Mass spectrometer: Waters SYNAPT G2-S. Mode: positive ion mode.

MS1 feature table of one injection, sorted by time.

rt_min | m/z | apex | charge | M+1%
1.31 | 256.964 | 1.4e2 | - | -
1.31 | 104.991 | 1.3e2 | - | -
1.32 | 139.049 | 1.6e2 | - | -
1.32 | 768.126 | 1.3e2 | - | -
1.32 | 156.077 | 1.2e2 | - | -
1.33 | 197.129 | 2.3e2 | - | -
1.33 | 170.098 | 1.2e2 | - | -
1.33 | 189.024 | 1.1e2 | - | -
1.34 | 199.180 | 1.4e2 | - | -
1.34 | 182.192 | 1.2e2 | - | -
1.34 | 124.025 | 3.0e2 | - | -
1.34 | 140.003 | 2.9e2 | - | -
1.34 | 111.092 | 2.6e2 | - | -
1.35 | 187.145 | 1.2e2 | - | -
1.35 | 104.993 | 9.0e1 | - | -
1.35 | 157.043 | 2.3e2 | - | -
1.35 | 195.120 | 1.2e2 | - | -
1.35 | 175.053 | 1.0e2 | - | -
1.35 | 102.970 | 7.5e1 | - | -
1.36 | 161.096 | 2.0e2 | - | -
1.36 | 125.026 | 9.1e1 | - | -
1.36 | 129.104 | 9.5e1 | - | -
1.36 | 285.102 | 1.9e2 | - | -
1.37 | 84.996 | 1.1e2 | - | -
1.38 | 768.119 | 9.6e1 | - | -
1.39 | 384.565 | 1.9e2 | - | -
1.40 | 128.954 | 2.7e2 | - | -
1.40 | 157.044 | 2.4e2 | - | -
1.40 | 285.098 | 1.4e2 | - | -
1.41 | 163.039 | 1.4e2 | - | -
1.41 | 97.007 | 1.3e2 | - | -
1.41 | 181.108 | 8.2e1 | - | -
1.41 | 301.075 | 1.4e2 | - | -
1.41 | 197.129 | 1.8e2 | - | -
1.41 | 122.061 | 1.1e2 | - | -
1.42 | 122.995 | 1.3e2 | - | -
1.42 | 170.129 | 1.6e2 | - | -
1.42 | 175.054 | 1.2e2 | - | -
1.42 | 240.986 | 9.8e1 | - | -
1.43 | 112.981 | 1.9e2 | - | -
1.43 | 82.998 | 3.5e2 | - | -
1.44 | 102.969 | 1.2e2 | - | -
1.45 | 187.128 | 1.6e2 | - | -
1.45 | 104.993 | 1.4e2 | - | -
1.45 | 111.093 | 2.2e2 | - | -
1.46 | 247.009 | 1.9e2 | - | -
1.46 | 199.182 | 1.5e2 | - | -
1.46 | 220.116 | 1.5e2 | - | -
1.46 | 434.038 | 8.7e1 | - | -
1.46 | 384.565 | 1.6e2 | - | -
1.46 | 231.036 | 1.3e2 | - | -
1.47 | 183.114 | 3.3e2 | - | -
1.48 | 171.151 | 2.9e2 | - | -
1.48 | 101.009 | 1.6e2 | - | -
1.48 | 84.996 | 9.2e1 | - | -
1.48 | 413.266 | 7.5e1 | - | -
1.48 | 313.042 | 1.2e2 | - | -
1.48 | 125.026 | 1.5e2 | - | -
1.48 | 159.119 | 7.5e1 | - | -
1.48 | 182.190 | 1.7e2 | - | -
1.48 | 175.055 | 1.3e2 | - | -
1.48 | 122.994 | 1.1e2 | - | -
1.51 | 170.129 | 7.8e1 | - | -
1.52 | 126.022 | 1.9e2 | - | -
1.52 | 126.078 | 1.1e2 | - | -
1.52 | 84.996 | 1.0e2 | - | -
1.52 | 183.111 | 3.0e2 | - | -
1.52 | 197.128 | 1.6e2 | - | -
1.52 | 219.055 | 6.1e1 | - | -
1.52 | 105.033 | 5.6e1 | - | -
1.54 | 102.969 | 1.7e2 | - | -
1.54 | 508.000 | 8.5e1 | - | -
1.54 | 166.008 | 9.1e1 | - | -
1.55 | 125.026 | 2.4e2 | - | -
1.56 | 195.122 | 1.7e2 | - | -
1.56 | 104.992 | 7.5e1 | - | -
1.57 | 322.995 | 1.5e2 | - | -
1.59 | 149.024 | 3.2e2 | - | -
1.59 | 171.151 | 3.0e2 | - | -
1.59 | 183.114 | 2.9e2 | - | -
1.59 | 170.132 | 8.9e1 | - | -
1.59 | 384.565 | 1.8e2 | - | -
1.59 | 240.990 | 1.4e2 | - | -
1.59 | 199.180 | 1.3e2 | - | -
1.60 | 428.044 | 2.1e2 | - | -
1.60 | 197.128 | 1.8e2 | - | -
1.60 | 195.123 | 1.5e2 | - | -
1.60 | 429.240 | 8.0e1 | - | -
1.60 | 177.128 | 1.4e2 | - | -
1.61 | 83.999 | 1.4e2 | - | -
1.61 | 210.112 | 1.4e2 | - | -
1.61 | 70.066 | 7.7e1 | - | -
1.62 | 166.010 | 8.3e1 | - | -
1.63 | 161.097 | 2.7e2 | - | -
1.63 | 285.103 | 1.6e2 | - | -
1.63 | 157.043 | 3.5e2 | - | -
1.64 | 256.966 | 2.8e2 | - | -
1.64 | 121.040 | 1.2e2 | - | -
1.64 | 183.114 | 3.2e2 | - | -
1.64 | 240.990 | 1.3e2 | - | -
